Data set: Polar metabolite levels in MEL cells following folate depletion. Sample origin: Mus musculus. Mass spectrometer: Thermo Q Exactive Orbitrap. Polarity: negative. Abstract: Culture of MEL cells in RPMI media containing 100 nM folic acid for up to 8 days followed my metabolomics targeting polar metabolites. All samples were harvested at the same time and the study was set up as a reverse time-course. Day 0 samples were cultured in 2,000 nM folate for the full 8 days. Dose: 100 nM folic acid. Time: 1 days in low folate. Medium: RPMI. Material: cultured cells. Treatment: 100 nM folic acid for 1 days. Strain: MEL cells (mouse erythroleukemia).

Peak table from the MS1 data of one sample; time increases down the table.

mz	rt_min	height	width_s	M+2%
176.029	7.43	4.2e4	18	-
325.069	7.43	3.5e4	16	-
132.868	7.43	3.0e4	11	-
322.051	7.43	3.0e4	11	-
384.098	7.43	3.0e4	11	-
129.068	7.43	2.6e4	14	-
294.994	7.47	4.9e5	34	-
123.902	7.47	3.2e5	44	-
391.573	7.47	2.5e5	16	-
390.037	7.47	2.4e5	27	-
373.023	7.47	2.0e5	16	-
390.050	7.47	1.8e5	32	-
126.905	7.47	1.4e5	11	-
213.002	7.47	1.4e5	69	-
129.025	7.47	1.3e5	67	-
318.933	7.47	8.4e4	9	-
389.054	7.47	5.7e4	25	-
172.047	7.47	5.4e4	11	-
199.062	7.47	5.3e4	16	-
158.083	7.47	5.1e4	16	-
376.120	7.47	5.0e4	14	-
160.062	7.47	4.7e4	9	-
261.007	7.47	4.4e4	11	-
142.015	7.47	4.4e4	9	-
118.999	7.47	4.2e4	23	-
166.044	7.47	4.0e4	14	-
221.082	7.47	3.9e4	27	-
423.060	7.47	3.8e4	9	-
140.036	7.47	3.8e4	14	-
269.213	7.47	3.6e4	30	-
128.980	7.47	3.6e4	44	-
145.051	7.47	3.5e4	18	-
279.099	7.47	3.1e4	11	-
281.151	7.47	2.7e4	16	-
784.157	7.51	3.6e5	16	-
191.029	7.51	1.5e5	37	-
129.015	7.51	1.1e5	16	-
366.041	7.51	1.0e5	67	-
256.992	7.51	1.0e5	69	-
217.017	7.51	9.3e4	55	-
